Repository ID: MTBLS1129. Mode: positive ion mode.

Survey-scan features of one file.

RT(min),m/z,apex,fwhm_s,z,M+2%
0.58,133.031,1.4e5,3,-,-
0.58,150.057,5.4e4,2,1,-
0.59,265.023,3.7e4,4,-,-
0.60,137.047,3.6e6,4,-,-
0.60,138.047,4.2e5,3,1,-
0.60,220.999,2.0e5,3,1,-
0.60,159.027,2.0e5,4,1,-
0.60,119.035,1.3e5,3,-,-
0.60,137.317,1.0e5,3,-,-
0.60,110.034,5.0e4,3,-,-
0.60,357.036,4.0e4,2,-,-
0.60,193.003,3.3e4,3,-,-
0.68,236.992,3.8e4,3,-,-
0.68,130.048,3.4e4,3,-,-
0.69,153.041,6.6e5,3,-,-
0.69,348.069,1.7e5,3,1,1
0.74,248.149,6.5e4,6,1,-
0.76,202.180,6.9e4,4,1,1
0.83,152.056,9.2e4,7,-,-
0.84,261.057,7.1e4,8,-,-
0.84,329.027,7.5e4,5,1,-
0.85,267.059,1.4e5,4,1,-
0.87,136.076,3.5e5,4,-,-
0.87,165.054,2.5e5,4,1,-
0.87,182.081,2.2e5,4,1,-
0.87,123.044,1.4e5,4,1,-
0.87,119.048,1.2e5,4,1,-
0.87,147.043,9.2e4,4,1,1
0.87,95.048,3.6e4,4,1,-
0.87,91.054,3.3e4,4,1,-
1.00,132.100,8.2e4,4,1,-
1.00,216.053,7.1e4,3,1,-
1.00,86.096,4.1e4,3,1,-
1.02,214.919,1.1e6,2,1,-
1.02,84.960,1.0e6,1,-,-
1.02,186.924,2.3e5,2,-,-
1.02,344.879,2.0e5,2,-,-
1.02,232.930,1.2e5,1,-,-
1.02,238.886,1.1e5,3,-,-
1.26,268.103,9.2e4,4,1,-
1.31,214.088,7.3e4,77,-,-
1.47,152.056,1.5e5,5,1,-
1.47,307.045,1.2e5,9,1,6
1.48,137.047,8.7e5,6,1,-
1.48,559.150,3.8e5,4,1,3
1.48,353.040,4.1e4,6,1,-
1.49,291.070,4.3e5,8,1,1
1.52,84.960,9.5e5,1,1,-
1.52,344.879,1.9e5,1,-,-
1.52,232.929,1.1e5,1,-,-
1.52,238.886,1.1e5,2,-,-
1.52,298.044,1.0e5,1,-,-
1.52,362.889,3.5e4,2,-,-
1.66,173.078,4.1e4,5,1,-
1.74,143.995,1.3e5,22,1,-
1.80,125.987,1.6e5,52,-,-
1.83,192.066,4.3e4,3,1,-
1.86,100.075,3.5e4,2,1,-
1.87,630.081,4.9e4,2,1,-
1.87,346.033,4.4e4,2,2,-
1.87,355.038,3.8e4,2,-,-
1.87,542.067,3.7e4,2,1,-
1.87,327.059,3.3e4,2,2,-
1.88,112.050,3.7e4,3,-,-
1.88,152.056,7.5e4,2,-,-
1.88,669.106,4.7e4,2,1,4
1.88,354.030,4.4e4,2,-,-
1.89,479.581,3.8e4,2,2,-
1.89,263.068,3.5e4,3,-,-
1.90,120.082,3.0e6,3,1,-
1.90,166.086,5.6e5,3,1,1
1.91,103.055,6.2e5,2,1,-
1.91,95.049,7.1e4,2,1,-
1.91,118.064,6.6e4,3,-,-
1.91,250.038,5.8e4,3,1,-
1.91,120.336,5.2e4,2,-,-
1.91,369.110,3.8e4,2,1,-
1.91,149.058,3.7e4,3,1,-
1.93,320.096,2.3e5,2,1,1
1.93,336.070,3.4e4,2,1,7
1.97,488.235,1.9e5,2,1,3
1.97,263.593,3.9e4,3,1,-
1.97,250.093,3.6e4,2,-,-
2.01,364.877,4.3e4,2,3,-
2.02,214.919,9.9e5,1,1,-
2.02,84.960,9.2e5,1,-,-
2.02,186.924,2.0e5,2,-,-
2.02,232.930,1.1e5,1,-,-
2.02,298.045,8.2e4,2,-,-
2.02,316.055,3.3e4,2,1,-
2.05,472.239,4.9e4,2,1,-
2.11,220.117,7.7e4,2,1,-
2.11,217.104,3.9e5,2,1,-
2.13,230.141,9.7e4,2,1,-
2.14,384.116,1.5e5,2,1,2
2.22,417.244,1.4e5,2,1,2
2.22,297.169,6.4e4,2,2,-
2.22,232.154,4.4e4,2,-,-
2.23,365.213,5.8e4,3,2,-
2.26,391.230,3.9e4,2,3,-
